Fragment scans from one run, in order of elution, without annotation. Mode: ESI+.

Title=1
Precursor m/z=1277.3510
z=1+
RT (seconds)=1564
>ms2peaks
m/z=147.065 intensity=34
m/z=149.045 intensity=57
m/z=207.032 intensity=30
m/z=221.084 intensity=77
m/z=225.043 intensity=46
m/z=239.094 intensity=16
m/z=266.998 intensity=27
m/z=281.051 intensity=100
m/z=282.051 intensity=25
m/z=285.009 intensity=24
m/z=299.061 intensity=37
m/z=341.017 intensity=63
m/z=342.018 intensity=19
m/z=355.070 intensity=57
m/z=356.071 intensity=20
m/z=359.029 intensity=30
m/z=400.986 intensity=15
m/z=415.037 intensity=19

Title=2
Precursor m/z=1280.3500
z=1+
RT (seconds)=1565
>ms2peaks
m/z=281.120 intensity=41
m/z=282.122 intensity=17
m/z=341.008 intensity=35
m/z=342.012 intensity=23
m/z=342.972 intensity=23
m/z=355.063 intensity=100
m/z=356.057 intensity=57
m/z=357.038 intensity=62
m/z=358.091 intensity=21
m/z=429.071 intensity=68
m/z=430.067 intensity=56
m/z=431.080 intensity=75
m/z=432.053 intensity=31
m/z=503.086 intensity=26
m/z=504.108 intensity=32
m/z=505.166 intensity=37
m/z=506.071 intensity=21
m/z=1263.226 intensity=34

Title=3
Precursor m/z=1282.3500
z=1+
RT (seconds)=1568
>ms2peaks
m/z=280.993 intensity=39
m/z=283.018 intensity=47
m/z=340.924 intensity=30
m/z=343.107 intensity=33
m/z=354.987 intensity=76
m/z=356.025 intensity=65
m/z=357.060 intensity=100
m/z=358.063 intensity=52
m/z=359.100 intensity=32
m/z=429.092 intensity=61
m/z=430.093 intensity=65
m/z=431.059 intensity=91
m/z=432.024 intensity=79
m/z=433.064 intensity=36
m/z=504.039 intensity=35
m/z=505.190 intensity=59
m/z=506.171 intensity=39
m/z=1265.055 intensity=51

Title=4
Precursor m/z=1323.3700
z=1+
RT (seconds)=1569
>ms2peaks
m/z=457.454 intensity=48
m/z=667.489 intensity=41
m/z=808.525 intensity=29
m/z=1027.024 intensity=31
m/z=1059.697 intensity=31
m/z=1235.126 intensity=41
m/z=1262.849 intensity=51
m/z=1263.847 intensity=41
m/z=1265.455 intensity=30
m/z=1266.822 intensity=30
m/z=1268.695 intensity=66
m/z=1273.565 intensity=31
m/z=1283.810 intensity=34
m/z=1291.812 intensity=44
m/z=1292.888 intensity=28
m/z=1294.449 intensity=33
m/z=1301.686 intensity=33
m/z=1305.471 intensity=100

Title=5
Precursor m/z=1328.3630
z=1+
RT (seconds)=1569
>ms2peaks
m/z=732.596 intensity=46
m/z=809.287 intensity=23
m/z=1061.256 intensity=29
m/z=1099.534 intensity=28
m/z=1204.301 intensity=23
m/z=1266.833 intensity=23
m/z=1268.947 intensity=59
m/z=1269.785 intensity=50
m/z=1277.917 intensity=44
m/z=1282.281 intensity=25
m/z=1284.881 intensity=21
m/z=1287.985 intensity=57
m/z=1293.181 intensity=44
m/z=1294.163 intensity=24
m/z=1300.222 intensity=42
m/z=1303.808 intensity=20
m/z=1310.062 intensity=23
m/z=1311.090 intensity=100

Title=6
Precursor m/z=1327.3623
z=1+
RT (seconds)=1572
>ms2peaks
m/z=324.934 intensity=13
m/z=446.946 intensity=13
m/z=849.377 intensity=12
m/z=948.789 intensity=14
m/z=985.114 intensity=18
m/z=1209.789 intensity=18
m/z=1214.390 intensity=33
m/z=1217.725 intensity=19
m/z=1270.077 intensity=28
m/z=1271.812 intensity=22
m/z=1280.362 intensity=22
m/z=1286.144 intensity=14
m/z=1290.538 intensity=21
m/z=1291.634 intensity=17
m/z=1292.771 intensity=24
m/z=1293.777 intensity=31
m/z=1309.969 intensity=100
m/z=1311.064 intensity=48

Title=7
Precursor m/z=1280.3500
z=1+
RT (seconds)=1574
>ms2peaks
m/z=280.964 intensity=43
m/z=282.046 intensity=22
m/z=283.055 intensity=24
m/z=340.915 intensity=28
m/z=341.917 intensity=23
m/z=343.048 intensity=26
m/z=355.080 intensity=78
m/z=356.146 intensity=56
m/z=357.082 intensity=64
m/z=429.111 intensity=64
m/z=430.075 intensity=33
m/z=431.181 intensity=100
m/z=432.097 intensity=16
m/z=503.124 intensity=32
m/z=504.082 intensity=32
m/z=505.046 intensity=49
m/z=506.184 intensity=16
m/z=1263.260 intensity=33

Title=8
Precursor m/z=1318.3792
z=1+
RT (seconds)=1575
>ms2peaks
m/z=454.259 intensity=11
m/z=1035.116 intensity=9
m/z=1225.810 intensity=20
m/z=1256.975 intensity=25
m/z=1260.066 intensity=11
m/z=1264.911 intensity=50
m/z=1268.888 intensity=16
m/z=1274.703 intensity=49
m/z=1275.407 intensity=14
m/z=1276.552 intensity=18
m/z=1277.661 intensity=11
m/z=1283.012 intensity=100
m/z=1289.418 intensity=29
m/z=1292.148 intensity=9
m/z=1295.442 intensity=14
m/z=1299.622 intensity=38
m/z=1300.938 intensity=65

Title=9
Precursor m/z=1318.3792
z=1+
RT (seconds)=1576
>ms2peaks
m/z=329.955 intensity=17
m/z=921.139 intensity=17
m/z=983.904 intensity=15
m/z=1030.848 intensity=14
m/z=1187.119 intensity=27
m/z=1200.680 intensity=13
m/z=1212.694 intensity=19
m/z=1258.522 intensity=20
m/z=1259.829 intensity=13
m/z=1261.466 intensity=20
m/z=1268.902 intensity=21
m/z=1270.873 intensity=25
m/z=1271.723 intensity=31
m/z=1272.994 intensity=13
m/z=1292.693 intensity=11
m/z=1299.950 intensity=100
m/z=1300.888 intensity=27
m/z=1306.495 intensity=13

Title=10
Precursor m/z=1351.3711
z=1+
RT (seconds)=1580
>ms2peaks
m/z=147.065 intensity=40
m/z=149.045 intensity=54
m/z=207.032 intensity=39
m/z=221.084 intensity=100
m/z=225.043 intensity=55
m/z=239.095 intensity=19
m/z=266.999 intensity=27
m/z=281.051 intensity=93
m/z=282.051 intensity=23
m/z=285.009 intensity=30
m/z=299.061 intensity=35
m/z=341.017 intensity=75
m/z=342.017 intensity=26
m/z=355.070 intensity=65
m/z=356.069 intensity=19
m/z=359.029 intensity=37
m/z=400.985 intensity=17
m/z=415.036 intensity=21

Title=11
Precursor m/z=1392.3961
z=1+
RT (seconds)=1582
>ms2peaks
m/z=525.605 intensity=55
m/z=1234.971 intensity=100
m/z=1302.755 intensity=73
m/z=1327.812 intensity=15
m/z=1339.989 intensity=82
m/z=1342.459 intensity=32
m/z=1355.684 intensity=70
m/z=1361.009 intensity=32
m/z=1372.791 intensity=48
m/z=1375.875 intensity=66

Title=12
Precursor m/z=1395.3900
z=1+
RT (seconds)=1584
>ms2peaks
m/z=431.119 intensity=42
m/z=503.426 intensity=34
m/z=1082.722 intensity=17
m/z=1140.322 intensity=84
m/z=1263.071 intensity=100
m/z=1310.043 intensity=44
m/z=1338.877 intensity=67
m/z=1340.834 intensity=65
m/z=1345.798 intensity=67
m/z=1354.720 intensity=100
m/z=1355.953 intensity=46
m/z=1358.377 intensity=71
m/z=1367.064 intensity=57
m/z=1377.245 intensity=66
m/z=1378.044 intensity=57
m/z=1378.790 intensity=46

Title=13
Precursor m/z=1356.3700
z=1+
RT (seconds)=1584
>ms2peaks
m/z=282.060 intensity=21
m/z=341.097 intensity=26
m/z=343.088 intensity=33
m/z=355.004 intensity=59
m/z=356.032 intensity=53
m/z=357.045 intensity=91
m/z=358.089 intensity=41
m/z=359.095 intensity=20
m/z=429.066 intensity=39
m/z=430.103 intensity=69
m/z=431.044 intensity=100
m/z=432.088 intensity=64
m/z=433.099 intensity=35
m/z=504.112 intensity=22
m/z=505.059 intensity=44
m/z=506.055 intensity=31
m/z=507.133 intensity=23
m/z=1339.395 intensity=19

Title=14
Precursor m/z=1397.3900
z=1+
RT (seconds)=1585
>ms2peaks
m/z=1041.907 intensity=5
m/z=1146.138 intensity=22
m/z=1178.246 intensity=8
m/z=1230.265 intensity=31
m/z=1308.883 intensity=53
m/z=1312.725 intensity=32
m/z=1339.315 intensity=26
m/z=1340.520 intensity=28
m/z=1346.490 intensity=29
m/z=1364.909 intensity=30
m/z=1378.223 intensity=16
m/z=1379.828 intensity=100
m/z=1387.819 intensity=57

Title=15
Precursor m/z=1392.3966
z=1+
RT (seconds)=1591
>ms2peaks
m/z=1007.140 intensity=9
m/z=1104.016 intensity=16
m/z=1105.560 intensity=20
m/z=1154.144 intensity=13
m/z=1177.290 intensity=39
m/z=1207.659 intensity=23
m/z=1247.227 intensity=39
m/z=1315.142 intensity=21
m/z=1325.103 intensity=8
m/z=1329.067 intensity=53
m/z=1334.553 intensity=43
m/z=1340.937 intensity=87
m/z=1355.398 intensity=9
m/z=1375.166 intensity=82
m/z=1376.150 intensity=100
m/z=1386.631 intensity=20

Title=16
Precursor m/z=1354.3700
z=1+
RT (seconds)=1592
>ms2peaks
m/z=280.980 intensity=22
m/z=324.968 intensity=16
m/z=340.950 intensity=39
m/z=342.019 intensity=19
m/z=343.042 intensity=26
m/z=355.015 intensity=100
m/z=356.092 intensity=64
m/z=356.987 intensity=63
m/z=358.061 intensity=17
m/z=429.056 intensity=74
m/z=430.092 intensity=65
m/z=431.002 intensity=86
m/z=432.130 intensity=27
m/z=433.084 intensity=16
m/z=503.140 intensity=15
m/z=504.111 intensity=33
m/z=505.057 intensity=43
m/z=1337.028 intensity=26

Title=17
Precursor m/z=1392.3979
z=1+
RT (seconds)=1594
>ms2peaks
m/z=1011.376 intensity=9
m/z=1281.838 intensity=8
m/z=1295.856 intensity=7
m/z=1296.926 intensity=16
m/z=1302.887 intensity=8
m/z=1306.981 intensity=13
m/z=1327.132 intensity=23
m/z=1333.767 intensity=8
m/z=1339.505 intensity=9
m/z=1346.896 intensity=7
m/z=1348.511 intensity=9
m/z=1356.577 intensity=14
m/z=1369.733 intensity=12
m/z=1373.596 intensity=78
m/z=1374.789 intensity=100
m/z=1375.538 intensity=7
m/z=1378.264 intensity=7
m/z=1382.153 intensity=13

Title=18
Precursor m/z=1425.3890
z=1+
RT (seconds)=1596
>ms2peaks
m/z=147.066 intensity=41
m/z=149.045 intensity=57
m/z=207.032 intensity=38
m/z=221.084 intensity=95
m/z=225.043 intensity=56
m/z=239.095 intensity=18
m/z=266.999 intensity=37
m/z=281.051 intensity=100
m/z=282.051 intensity=23
m/z=285.009 intensity=31
m/z=299.061 intensity=36
m/z=326.965 intensity=15
m/z=341.018 intensity=63
m/z=342.018 intensity=22
m/z=355.070 intensity=46
m/z=356.070 intensity=18
m/z=359.028 intensity=27
m/z=400.985 intensity=20

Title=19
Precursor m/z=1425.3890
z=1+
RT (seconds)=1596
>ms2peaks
m/z=147.066 intensity=36
m/z=149.045 intensity=65
m/z=207.032 intensity=42
m/z=221.084 intensity=99
m/z=222.085 intensity=17
m/z=225.043 intensity=59
m/z=239.095 intensity=20
m/z=266.999 intensity=35
m/z=281.051 intensity=100
m/z=282.051 intensity=24
m/z=285.009 intensity=31
m/z=299.061 intensity=36
m/z=341.018 intensity=78
m/z=342.018 intensity=27
m/z=355.070 intensity=58
m/z=359.028 intensity=34
m/z=400.984 intensity=26
m/z=415.036 intensity=21

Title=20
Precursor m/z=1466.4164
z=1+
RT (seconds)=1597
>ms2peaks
m/z=895.575 intensity=50
m/z=1357.391 intensity=37
m/z=1391.071 intensity=28
m/z=1407.412 intensity=51
m/z=1408.243 intensity=57
m/z=1414.320 intensity=50
m/z=1417.094 intensity=38
m/z=1419.835 intensity=31
m/z=1420.641 intensity=36
m/z=1423.423 intensity=36
m/z=1426.237 intensity=32
m/z=1430.895 intensity=48
m/z=1431.505 intensity=32
m/z=1438.920 intensity=48
m/z=1447.914 intensity=82
m/z=1449.066 intensity=100
m/z=1449.976 intensity=36
m/z=1451.233 intensity=42

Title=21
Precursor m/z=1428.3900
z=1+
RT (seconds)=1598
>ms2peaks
m/z=325.074 intensity=17
m/z=326.981 intensity=27
m/z=340.975 intensity=45
m/z=342.030 intensity=27
m/z=343.032 intensity=24
m/z=355.009 intensity=95
m/z=356.006 intensity=39
m/z=357.017 intensity=67
m/z=358.082 intensity=15
m/z=429.135 intensity=100
m/z=430.080 intensity=68
m/z=431.080 intensity=81
m/z=432.100 intensity=24
m/z=433.084 intensity=15
m/z=503.084 intensity=35
m/z=504.171 intensity=29
m/z=505.131 intensity=33
m/z=506.114 intensity=15

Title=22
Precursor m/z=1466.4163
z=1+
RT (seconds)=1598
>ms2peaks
m/z=1308.574 intensity=10
m/z=1370.900 intensity=39
m/z=1418.823 intensity=100
m/z=1431.207 intensity=36
m/z=1436.611 intensity=16
m/z=1450.094 intensity=79
m/z=1451.226 intensity=40

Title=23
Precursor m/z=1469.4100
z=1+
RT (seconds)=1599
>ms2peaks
m/z=689.357 intensity=27
m/z=727.122 intensity=8
m/z=946.750 intensity=21
m/z=1003.760 intensity=24
m/z=1005.171 intensity=14
m/z=1359.695 intensity=18
m/z=1399.189 intensity=22
m/z=1399.796 intensity=18
m/z=1415.299 intensity=100
m/z=1417.790 intensity=13
m/z=1439.198 intensity=18
m/z=1442.603 intensity=19
m/z=1445.100 intensity=24
m/z=1450.612 intensity=13
m/z=1454.744 intensity=22
m/z=1460.788 intensity=85

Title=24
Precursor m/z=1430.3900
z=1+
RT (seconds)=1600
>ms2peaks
m/z=326.905 intensity=22
m/z=341.043 intensity=33
m/z=341.971 intensity=32
m/z=343.046 intensity=35
m/z=355.120 intensity=73
m/z=356.111 intensity=49
m/z=357.069 intensity=71
m/z=358.039 intensity=48
m/z=359.152 intensity=21
m/z=429.146 intensity=61
m/z=430.081 intensity=84
m/z=431.051 intensity=100
m/z=432.063 intensity=47
m/z=433.075 intensity=33
m/z=503.218 intensity=41
m/z=504.164 intensity=34
m/z=505.137 intensity=54
m/z=506.055 intensity=31

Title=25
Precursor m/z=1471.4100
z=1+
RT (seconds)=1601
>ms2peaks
m/z=743.134 intensity=39
m/z=924.381 intensity=25
m/z=1290.100 intensity=94
m/z=1349.470 intensity=27
m/z=1397.100 intensity=62
m/z=1400.984 intensity=81
m/z=1409.140 intensity=31
m/z=1411.229 intensity=35
m/z=1417.891 intensity=19
m/z=1427.935 intensity=17
m/z=1435.167 intensity=100
m/z=1439.817 intensity=53
m/z=1444.393 intensity=48
m/z=1450.018 intensity=71
m/z=1451.305 intensity=51
m/z=1453.040 intensity=32
m/z=1453.874 intensity=35

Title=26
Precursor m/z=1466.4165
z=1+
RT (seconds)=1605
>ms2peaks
m/z=1103.822 intensity=30
m/z=1366.537 intensity=9
m/z=1379.092 intensity=13
m/z=1385.300 intensity=16
m/z=1408.116 intensity=29
m/z=1409.190 intensity=43
m/z=1412.137 intensity=15
m/z=1413.994 intensity=25
m/z=1415.236 intensity=7
m/z=1426.736 intensity=26
m/z=1430.508 intensity=100
m/z=1449.037 intensity=65
m/z=1450.107 intensity=61
m/z=1451.072 intensity=66
m/z=1452.315 intensity=37

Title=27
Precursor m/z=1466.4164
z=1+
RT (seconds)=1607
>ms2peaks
m/z=864.591 intensity=30
m/z=1188.924 intensity=19
m/z=1208.561 intensity=21
m/z=1384.156 intensity=32
m/z=1406.130 intensity=20
m/z=1407.136 intensity=31
m/z=1409.859 intensity=22
m/z=1418.001 intensity=37
m/z=1419.126 intensity=23
m/z=1420.893 intensity=28
m/z=1425.777 intensity=33
m/z=1429.451 intensity=41
m/z=1431.812 intensity=53
m/z=1434.243 intensity=25
m/z=1447.964 intensity=19
m/z=1448.893 intensity=41
m/z=1450.135 intensity=100
m/z=1450.938 intensity=20

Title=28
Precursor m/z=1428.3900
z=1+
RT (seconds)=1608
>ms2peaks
m/z=324.971 intensity=22
m/z=341.033 intensity=40
m/z=343.054 intensity=22
m/z=355.026 intensity=100
m/z=356.153 intensity=60
m/z=357.003 intensity=44
m/z=429.119 intensity=41
m/z=430.109 intensity=78
m/z=431.186 intensity=57
m/z=432.038 intensity=32
m/z=503.205 intensity=25
m/z=504.188 intensity=35
m/z=505.183 intensity=48
m/z=506.046 intensity=29
m/z=1373.213 intensity=24
m/z=1409.220 intensity=41
m/z=1409.948 intensity=37
m/z=1411.019 intensity=27

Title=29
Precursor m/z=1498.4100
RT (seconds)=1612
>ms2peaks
m/z=325.041 intensity=14
m/z=326.892 intensity=5
m/z=341.019 intensity=31
m/z=355.014 intensity=60
m/z=358.949 intensity=4
m/z=369.120 intensity=7
m/z=415.104 intensity=11
m/z=429.038 intensity=100
m/z=503.041 intensity=51
m/z=576.971 intensity=6
m/z=1465.110 intensity=4

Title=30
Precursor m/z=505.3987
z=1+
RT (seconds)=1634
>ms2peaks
m/z=223.124 intensity=15
m/z=252.980 intensity=100
m/z=267.127 intensity=16
m/z=269.020 intensity=20
m/z=281.123 intensity=56
m/z=282.009 intensity=25
m/z=282.961 intensity=39
m/z=301.113 intensity=8
m/z=343.022 intensity=9
m/z=373.153 intensity=9
m/z=416.160 intensity=10
m/z=417.003 intensity=29
m/z=445.462 intensity=11
m/z=447.127 intensity=26
m/z=463.343 intensity=15
m/z=487.438 intensity=41
m/z=488.421 intensity=14
m/z=496.890 intensity=64

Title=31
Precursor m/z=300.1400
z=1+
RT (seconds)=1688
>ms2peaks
m/z=123.141 intensity=6
m/z=124.072 intensity=12
m/z=129.031 intensity=16
m/z=171.082 intensity=25
m/z=172.171 intensity=18
m/z=178.149 intensity=25
m/z=226.251 intensity=8
m/z=242.089 intensity=8
m/z=245.095 intensity=21
m/z=256.194 intensity=9
m/z=282.211 intensity=91
m/z=283.130 intensity=100
m/z=291.018 intensity=16

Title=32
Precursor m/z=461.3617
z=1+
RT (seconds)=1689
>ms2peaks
m/z=83.109 intensity=9
m/z=85.094 intensity=39
m/z=99.094 intensity=41
m/z=113.088 intensity=6
m/z=141.121 intensity=79
m/z=148.993 intensity=11
m/z=155.110 intensity=58
m/z=167.039 intensity=3
m/z=289.099 intensity=100
m/z=302.336 intensity=7
m/z=303.177 intensity=74
m/z=307.149 intensity=40
m/z=321.171 intensity=30
m/z=401.270 intensity=3
m/z=403.197 intensity=4
m/z=443.394 intensity=9

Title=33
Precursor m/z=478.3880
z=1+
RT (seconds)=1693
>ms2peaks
m/z=301.187 intensity=9
m/z=391.227 intensity=13
m/z=393.229 intensity=10
m/z=394.062 intensity=10
m/z=403.080 intensity=9
m/z=410.196 intensity=13
m/z=418.452 intensity=20
m/z=419.246 intensity=21
m/z=420.249 intensity=21
m/z=421.167 intensity=17
m/z=433.463 intensity=28
m/z=436.337 intensity=11
m/z=443.424 intensity=11
m/z=446.389 intensity=16
m/z=447.340 intensity=62
m/z=460.212 intensity=100
m/z=461.451 intensity=78
m/z=469.460 intensity=19

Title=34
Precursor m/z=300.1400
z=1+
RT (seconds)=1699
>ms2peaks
m/z=97.084 intensity=45
m/z=156.118 intensity=8
m/z=180.019 intensity=8
m/z=190.055 intensity=50
m/z=192.115 intensity=8
m/z=240.127 intensity=40
m/z=245.102 intensity=85
m/z=281.208 intensity=11
m/z=282.349 intensity=16
m/z=283.191 intensity=100

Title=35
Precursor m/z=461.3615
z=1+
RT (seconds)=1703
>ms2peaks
m/z=83.087 intensity=8
m/z=85.110 intensity=41
m/z=99.082 intensity=48
m/z=113.150 intensity=7
m/z=141.110 intensity=87
m/z=149.060 intensity=10
m/z=155.125 intensity=62
m/z=289.111 intensity=100
m/z=302.319 intensity=8
m/z=303.181 intensity=81
m/z=307.204 intensity=39
m/z=321.207 intensity=33
m/z=401.202 intensity=6
m/z=403.099 intensity=6
m/z=443.406 intensity=9
m/z=452.764 intensity=6

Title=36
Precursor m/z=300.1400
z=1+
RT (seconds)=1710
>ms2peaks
m/z=80.957 intensity=17
m/z=97.097 intensity=16
m/z=117.087 intensity=34
m/z=168.075 intensity=46
m/z=171.097 intensity=17
m/z=185.164 intensity=46
m/z=189.065 intensity=37
m/z=209.205 intensity=22
m/z=212.141 intensity=11
m/z=223.090 intensity=18
m/z=241.303 intensity=26
m/z=242.127 intensity=56
m/z=243.251 intensity=65
m/z=245.127 intensity=59
m/z=257.986 intensity=19
m/z=264.027 intensity=20
m/z=282.243 intensity=23
m/z=283.255 intensity=100

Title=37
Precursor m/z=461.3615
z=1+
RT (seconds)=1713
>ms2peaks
m/z=83.080 intensity=8
m/z=85.072 intensity=38
m/z=113.144 intensity=8
m/z=141.103 intensity=75
m/z=148.986 intensity=11
m/z=155.086 intensity=54
m/z=289.039 intensity=100
m/z=303.112 intensity=77
m/z=307.277 intensity=36
m/z=321.168 intensity=33
m/z=403.058 intensity=5
m/z=443.424 intensity=7
m/z=444.332 intensity=3

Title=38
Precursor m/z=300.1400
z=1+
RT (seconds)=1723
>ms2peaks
m/z=167.997 intensity=23
m/z=181.009 intensity=22
m/z=183.077 intensity=20
m/z=206.252 intensity=11
m/z=226.028 intensity=6
m/z=240.100 intensity=80
m/z=240.939 intensity=49
m/z=242.120 intensity=9
m/z=245.082 intensity=41
m/z=282.226 intensity=68
m/z=283.266 intensity=100

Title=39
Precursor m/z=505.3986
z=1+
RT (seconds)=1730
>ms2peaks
m/z=253.020 intensity=22
m/z=283.209 intensity=16
m/z=321.053 intensity=11
m/z=385.355 intensity=10
m/z=387.158 intensity=31
m/z=420.095 intensity=12
m/z=443.543 intensity=10
m/z=445.112 intensity=25
m/z=446.241 intensity=27
m/z=447.283 intensity=23
m/z=448.403 intensity=11
m/z=469.946 intensity=20
m/z=475.921 intensity=11
m/z=487.386 intensity=51
m/z=488.277 intensity=67
m/z=496.167 intensity=13
m/z=497.203 intensity=71
m/z=505.393 intensity=100

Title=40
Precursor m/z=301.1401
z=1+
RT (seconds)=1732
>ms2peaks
m/z=301.145 intensity=100
m/z=301.185 intensity=1
m/z=301.200 intensity=1
m/z=301.248 intensity=1

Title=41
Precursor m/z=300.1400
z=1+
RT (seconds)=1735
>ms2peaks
m/z=87.076 intensity=37
m/z=148.166 intensity=11
m/z=171.026 intensity=8
m/z=212.130 intensity=16
m/z=214.895 intensity=14
m/z=225.105 intensity=35
m/z=242.073 intensity=25
m/z=245.092 intensity=32
m/z=282.222 intensity=100
m/z=283.113 intensity=13

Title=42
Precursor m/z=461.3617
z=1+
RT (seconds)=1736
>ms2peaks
m/z=85.068 intensity=48
m/z=97.118 intensity=3
m/z=99.067 intensity=44
m/z=113.097 intensity=7
m/z=141.085 intensity=91
m/z=149.060 intensity=11
m/z=155.086 intensity=68
m/z=167.072 intensity=4
m/z=289.055 intensity=100
m/z=303.153 intensity=80
m/z=307.167 intensity=42
m/z=321.179 intensity=36
m/z=342.897 intensity=3
m/z=401.167 intensity=6
m/z=403.090 intensity=8
m/z=426.250 intensity=4
m/z=443.423 intensity=9

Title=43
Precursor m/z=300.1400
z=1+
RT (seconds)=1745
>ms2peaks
m/z=168.119 intensity=48
m/z=169.138 intensity=16
m/z=180.042 intensity=21
m/z=188.118 intensity=21
m/z=210.262 intensity=17
m/z=213.031 intensity=21
m/z=232.116 intensity=39
m/z=240.075 intensity=88
m/z=241.104 intensity=19
m/z=242.013 intensity=11
m/z=245.107 intensity=27
m/z=272.102 intensity=12
m/z=282.244 intensity=8
m/z=283.187 intensity=100

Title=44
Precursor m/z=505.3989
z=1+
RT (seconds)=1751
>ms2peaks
m/z=225.051 intensity=8
m/z=253.041 intensity=17
m/z=269.092 intensity=9
m/z=339.212 intensity=7
m/z=387.069 intensity=21
m/z=392.810 intensity=9
m/z=420.840 intensity=15
m/z=429.206 intensity=11
m/z=445.046 intensity=31
m/z=446.323 intensity=17
m/z=447.267 intensity=34
m/z=448.109 intensity=7
m/z=463.428 intensity=18
m/z=487.385 intensity=41
m/z=488.194 intensity=31
m/z=496.298 intensity=15
m/z=497.059 intensity=70
m/z=505.393 intensity=100

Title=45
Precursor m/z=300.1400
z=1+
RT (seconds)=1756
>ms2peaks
m/z=114.092 intensity=21
m/z=178.180 intensity=15
m/z=182.195 intensity=31
m/z=189.036 intensity=17
m/z=210.971 intensity=30
m/z=212.173 intensity=13
m/z=229.185 intensity=20
m/z=240.009 intensity=100
m/z=244.860 intensity=10
m/z=265.150 intensity=48
m/z=269.333 intensity=26

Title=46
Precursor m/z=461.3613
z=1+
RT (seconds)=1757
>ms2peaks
m/z=85.106 intensity=42
m/z=97.090 intensity=4
m/z=99.096 intensity=43
m/z=141.113 intensity=77
m/z=149.017 intensity=11
m/z=155.145 intensity=69
m/z=167.016 intensity=3
m/z=287.854 intensity=5
m/z=289.128 intensity=100
m/z=303.092 intensity=89
m/z=307.212 intensity=35
m/z=321.209 intensity=31
m/z=401.181 intensity=5
m/z=403.329 intensity=6
m/z=443.243 intensity=11
m/z=444.266 intensity=3

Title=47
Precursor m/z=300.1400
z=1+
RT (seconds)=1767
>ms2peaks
m/z=106.085 intensity=12
m/z=108.021 intensity=9
m/z=182.188 intensity=40
m/z=214.767 intensity=7
m/z=240.206 intensity=27
m/z=245.069 intensity=18
m/z=283.329 intensity=100

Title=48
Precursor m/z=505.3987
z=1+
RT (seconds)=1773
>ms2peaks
m/z=250.891 intensity=18
m/z=252.974 intensity=31
m/z=375.146 intensity=13
m/z=387.087 intensity=21
m/z=389.033 intensity=32
m/z=390.039 intensity=13
m/z=403.148 intensity=14
m/z=420.943 intensity=14
m/z=429.373 intensity=12
m/z=445.245 intensity=69
m/z=446.097 intensity=18
m/z=447.290 intensity=63
m/z=467.299 intensity=19
m/z=469.099 intensity=13
m/z=487.365 intensity=100
m/z=488.308 intensity=47
m/z=496.521 intensity=51
m/z=497.464 intensity=60

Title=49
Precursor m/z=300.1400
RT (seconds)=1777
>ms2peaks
m/z=171.076 intensity=63
m/z=178.099 intensity=16
m/z=189.064 intensity=13
m/z=200.091 intensity=12
m/z=205.082 intensity=7
m/z=212.193 intensity=10
m/z=218.255 intensity=9
m/z=240.268 intensity=11
m/z=241.273 intensity=15
m/z=243.108 intensity=19
m/z=244.990 intensity=75
m/z=266.180 intensity=22
m/z=282.344 intensity=100
m/z=283.146 intensity=44

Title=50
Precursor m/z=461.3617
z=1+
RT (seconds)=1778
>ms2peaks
m/z=83.101 intensity=7
m/z=85.115 intensity=36
m/z=99.089 intensity=43
m/z=113.134 intensity=5
m/z=141.124 intensity=74
m/z=149.031 intensity=10
m/z=155.092 intensity=61
m/z=167.017 intensity=3
m/z=289.092 intensity=100
m/z=303.166 intensity=71
m/z=307.140 intensity=40
m/z=321.175 intensity=32
m/z=401.255 intensity=4
m/z=403.094 intensity=10
m/z=443.297 intensity=11

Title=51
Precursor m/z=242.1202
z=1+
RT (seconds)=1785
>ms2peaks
m/z=84.099 intensity=4
m/z=100.139 intensity=12
m/z=143.164 intensity=3
m/z=146.106 intensity=3
m/z=158.997 intensity=3
m/z=170.121 intensity=7
m/z=182.039 intensity=100
m/z=183.135 intensity=42
m/z=185.227 intensity=3
m/z=196.208 intensity=26
m/z=199.064 intensity=7
m/z=200.110 intensity=31
m/z=206.246 intensity=7
m/z=214.144 intensity=14
m/z=224.180 intensity=44
m/z=242.122 intensity=16

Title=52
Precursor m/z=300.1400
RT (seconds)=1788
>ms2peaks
m/z=106.127 intensity=8
m/z=113.140 intensity=11
m/z=118.991 intensity=20
m/z=225.247 intensity=20
m/z=227.951 intensity=28
m/z=240.100 intensity=17
m/z=241.033 intensity=15
m/z=245.174 intensity=100
m/z=265.096 intensity=17
m/z=266.307 intensity=44
m/z=282.074 intensity=16
m/z=283.321 intensity=41

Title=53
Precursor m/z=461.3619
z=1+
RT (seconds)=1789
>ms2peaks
m/z=85.122 intensity=47
m/z=99.074 intensity=47
m/z=113.093 intensity=9
m/z=141.100 intensity=96
m/z=149.087 intensity=10
m/z=155.111 intensity=64
m/z=167.123 intensity=4
m/z=289.161 intensity=91
m/z=303.080 intensity=100
m/z=307.156 intensity=41
m/z=321.160 intensity=35
m/z=401.219 intensity=7
m/z=403.217 intensity=6
m/z=443.349 intensity=9

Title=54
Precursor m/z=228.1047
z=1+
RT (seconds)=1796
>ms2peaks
m/z=97.129 intensity=8
m/z=117.095 intensity=5
m/z=168.169 intensity=42
m/z=169.104 intensity=18
m/z=170.040 intensity=19
m/z=175.221 intensity=5
m/z=181.148 intensity=5
m/z=186.047 intensity=19
m/z=187.072 intensity=17
m/z=193.169 intensity=25
m/z=204.913 intensity=3
m/z=209.258 intensity=5
m/z=210.173 intensity=51
m/z=211.162 intensity=100
m/z=214.204 intensity=3

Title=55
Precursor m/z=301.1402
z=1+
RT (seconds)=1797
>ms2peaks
m/z=129.125 intensity=20
m/z=161.020 intensity=8
m/z=171.168 intensity=11
m/z=185.089 intensity=8
m/z=188.964 intensity=17
m/z=212.941 intensity=19
m/z=241.102 intensity=36
m/z=243.190 intensity=15
m/z=245.036 intensity=100
m/z=269.697 intensity=21
m/z=283.097 intensity=12
m/z=284.337 intensity=18

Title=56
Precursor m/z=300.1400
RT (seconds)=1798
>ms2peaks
m/z=106.005 intensity=20
m/z=142.118 intensity=19
m/z=163.076 intensity=26
m/z=168.147 intensity=17
m/z=182.033 intensity=12
m/z=240.055 intensity=100
m/z=241.250 intensity=29
m/z=245.067 intensity=65
m/z=253.302 intensity=61
m/z=254.856 intensity=9
m/z=257.113 intensity=22

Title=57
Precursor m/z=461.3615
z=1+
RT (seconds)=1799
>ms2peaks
m/z=83.071 intensity=8
m/z=99.079 intensity=49
m/z=113.076 intensity=7
m/z=141.093 intensity=97
m/z=149.022 intensity=12
m/z=155.051 intensity=73
m/z=167.055 intensity=3
m/z=289.141 intensity=96
m/z=301.283 intensity=5
m/z=303.056 intensity=100
m/z=307.125 intensity=45
m/z=321.097 intensity=33
m/z=343.138 intensity=4
m/z=401.118 intensity=9
m/z=403.058 intensity=10
m/z=443.311 intensity=8
m/z=444.180 intensity=4

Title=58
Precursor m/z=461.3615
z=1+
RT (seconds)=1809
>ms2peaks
m/z=83.092 intensity=7
m/z=85.104 intensity=40
m/z=99.098 intensity=42
m/z=113.118 intensity=7
m/z=141.126 intensity=82
m/z=149.041 intensity=9
m/z=155.112 intensity=63
m/z=167.007 intensity=4
m/z=289.084 intensity=100
m/z=303.086 intensity=89
m/z=307.155 intensity=45
m/z=321.178 intensity=34
m/z=343.216 intensity=4
m/z=401.133 intensity=4
m/z=403.118 intensity=6
m/z=443.251 intensity=10

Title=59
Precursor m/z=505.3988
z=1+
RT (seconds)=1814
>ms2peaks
m/z=192.994 intensity=11
m/z=253.032 intensity=17
m/z=339.075 intensity=10
m/z=368.408 intensity=11
m/z=371.349 intensity=26
m/z=387.241 intensity=17
m/z=389.275 intensity=9
m/z=444.984 intensity=14
m/z=446.113 intensity=32
m/z=447.239 intensity=29
m/z=448.183 intensity=14
m/z=469.404 intensity=9
m/z=470.216 intensity=10
m/z=483.255 intensity=10
m/z=487.300 intensity=100
m/z=488.309 intensity=38
m/z=496.787 intensity=52
m/z=497.506 intensity=18

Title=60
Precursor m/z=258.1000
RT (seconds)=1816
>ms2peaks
m/z=103.122 intensity=20
m/z=159.119 intensity=9
m/z=169.138 intensity=6
m/z=178.225 intensity=11
m/z=179.182 intensity=8
m/z=184.224 intensity=7
m/z=190.106 intensity=14
m/z=197.973 intensity=16
m/z=198.993 intensity=18
m/z=200.044 intensity=6
m/z=201.108 intensity=33
m/z=202.164 intensity=9
m/z=216.133 intensity=26
m/z=226.195 intensity=12
m/z=230.266 intensity=26
m/z=236.091 intensity=12
m/z=240.131 intensity=100
m/z=241.278 intensity=65

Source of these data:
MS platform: LTQ Velos ETD
Study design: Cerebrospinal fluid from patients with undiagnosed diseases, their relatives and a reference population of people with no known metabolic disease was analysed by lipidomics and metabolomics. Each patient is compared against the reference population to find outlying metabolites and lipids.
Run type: blank
Method: LC-MS/MS lipidomics, positive mode
Project: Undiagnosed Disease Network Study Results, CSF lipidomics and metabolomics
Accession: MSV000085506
